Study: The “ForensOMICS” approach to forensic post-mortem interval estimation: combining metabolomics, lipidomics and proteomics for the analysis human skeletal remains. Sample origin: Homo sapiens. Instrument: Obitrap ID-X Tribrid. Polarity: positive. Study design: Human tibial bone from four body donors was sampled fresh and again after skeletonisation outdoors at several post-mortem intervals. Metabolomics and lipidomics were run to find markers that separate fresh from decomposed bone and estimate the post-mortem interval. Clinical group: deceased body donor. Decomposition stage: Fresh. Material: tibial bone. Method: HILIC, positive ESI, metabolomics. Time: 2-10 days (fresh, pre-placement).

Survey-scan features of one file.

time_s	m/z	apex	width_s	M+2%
705	494.8111	2.5e5	2	-
705	471.7951	1.4e5	3	-
705	470.8111	6.1e4	3	-
707	125.9859	3.9e5	9	-
707	118.0859	2.7e5	5	-
707	202.2273	8.9e4	7	-
709	125.9859	3.5e5	5	-
711	494.8113	1.7e5	2	-
711	471.7952	1.2e5	2	-
711	139.9876	6.7e4	3	-
714	125.9859	3.9e5	9	-
715	494.8110	1.7e5	2	-
715	471.7950	9.1e4	2	-
716	659.4800	3.4e5	2	-
716	593.4409	3.4e5	2	-
716	615.4538	3.3e5	4	-
716	637.4670	3.3e5	6	-
716	681.9947	2.6e5	2	-
716	571.4277	2.5e5	5	-
716	549.4148	2.3e5	3	-
716	747.5324	2.2e5	4	-
716	527.4017	1.9e5	2	-
716	174.1345	1.5e5	5	-
716	505.3891	1.4e5	4	-
716	645.9661	1.2e5	3	-
716	791.5585	1.1e5	6	-
716	704.5094	9.8e4	5	-
716	726.5226	9.3e4	2	-
716	513.3860	8.4e4	7	-
716	814.0730	7.8e4	6	-
716	483.3760	7.1e4	6	-
716	557.9137	6.9e4	6	-
716	548.3923	6.9e4	5	-
716	533.7168	6.8e4	5	-
716	535.9006	6.7e4	5	-
716	770.5486	6.7e4	6	-
716	563.0675	6.6e4	2	-
716	491.3735	5.9e4	2	-
725	494.8109	1.9e5	3	-
725	303.8830	1.2e5	10	-
725	471.7950	1.2e5	3	-
727	130.1587	3.6e5	75	-
727	118.0859	3.4e5	29	-
738	471.7947	3.6e5	2	-
738	303.8830	3.1e5	2	-
738	184.9851	1.9e5	3	-
738	570.7112	1.5e5	2	-
738	470.8108	1.5e5	2	-
738	453.7843	1.3e5	2	-
738	492.8157	1.1e5	2	-
738	489.8055	1.0e5	2	-
738	512.8210	9.8e4	2	-
738	306.8915	9.5e4	2	-
738	139.9876	1.3e5	3	-
738	140.9954	9.6e4	3	-
738	143.9586	8.6e4	3	-
738	186.9805	8.4e4	3	-
740	118.0859	2.9e5	5	-
752	164.9201	9.5e4	17	-
756	386.8292	6.2e4	13	-
756	486.8579	6.2e4	10	-
756	381.8738	1.4e5	9	-
756	366.9093	1.0e5	10	-
756	292.9414	7.4e4	13	-
756	481.9026	6.1e4	8	-
757	248.0211	6.0e4	6	-
758	252.9765	6.9e4	7	-
761	297.8968	6.9e4	16	-
762	118.0859	3.8e5	22	-
762	142.9382	1.6e5	22	-
762	262.8873	1.5e5	20	-
762	371.8647	9.1e4	14	-
762	382.8371	5.9e4	12	-
763	184.9851	2.2e5	2	-
763	139.9875	1.8e5	2	-
763	143.9586	1.1e5	2	-
763	186.9805	9.2e4	3	-
763	494.8108	9.2e4	7	-
763	140.9953	8.8e4	2	-
763	141.9829	6.8e4	2	-
763	306.8913	6.4e4	4	-
765	376.8201	7.2e4	12	-
770	164.9201	8.1e4	16	-
776	128.0190	2.4e5	4	-
778	128.0190	3.1e5	5	15
779	110.0084	3.1e5	11	17
780	202.9967	1.1e5	13	-
784	144.9818	4.0e5	161	-
786	144.9818	3.9e5	10	-
786	130.1587	2.7e5	45	-
792	118.0859	2.5e5	16	-
803	118.0859	2.8e5	16	-
803	226.8905	7.3e4	33	-
812	118.0860	2.1e5	5	-
815	288.9212	9.7e4	24	-
816	118.0859	2.7e5	20	-
816	121.9659	9.3e4	139	-
816	356.8485	6.0e4	13	-
821	102.9700	7.5e4	32	-
823	362.8856	2.3e5	16	-
823	604.7900	1.2e5	12	-
823	474.8326	3.2e5	13	-
823	385.9019	1.4e5	18	-
823	672.7774	6.6e4	12	-
823	250.9381	6.2e4	20	-
824	344.8751	3.0e5	17	-
824	542.8196	1.3e5	19	-
825	448.8336	9.0e4	17	-
825	129.9788	1.0e5	24	-
825	273.9540	8.2e4	20	-
825	480.8495	7.7e4	41	-
825	112.9781	7.3e4	20	-
825	516.8203	6.7e4	31	-
826	144.9917	8.1e4	21	-
827	412.8625	2.2e5	25	-
829	307.9053	8.3e4	35	-
829	386.8636	7.1e4	44	-
837	118.0859	2.1e5	2	-
839	118.0859	1.8e5	5	-
853	118.0859	2.0e5	12	-
855	130.1587	2.2e5	60	-
859	118.0859	2.0e5	10	-
859	121.9659	8.6e4	33	-
862	141.9582	8.0e4	4	-
873	127.0580	1.2e5	41	-
874	118.0860	1.9e5	16	-
890	118.0859	2.1e5	4	-
892	141.9583	1.4e5	2	-
896	118.0859	1.7e5	5	-
898	141.9582	1.4e5	2	-
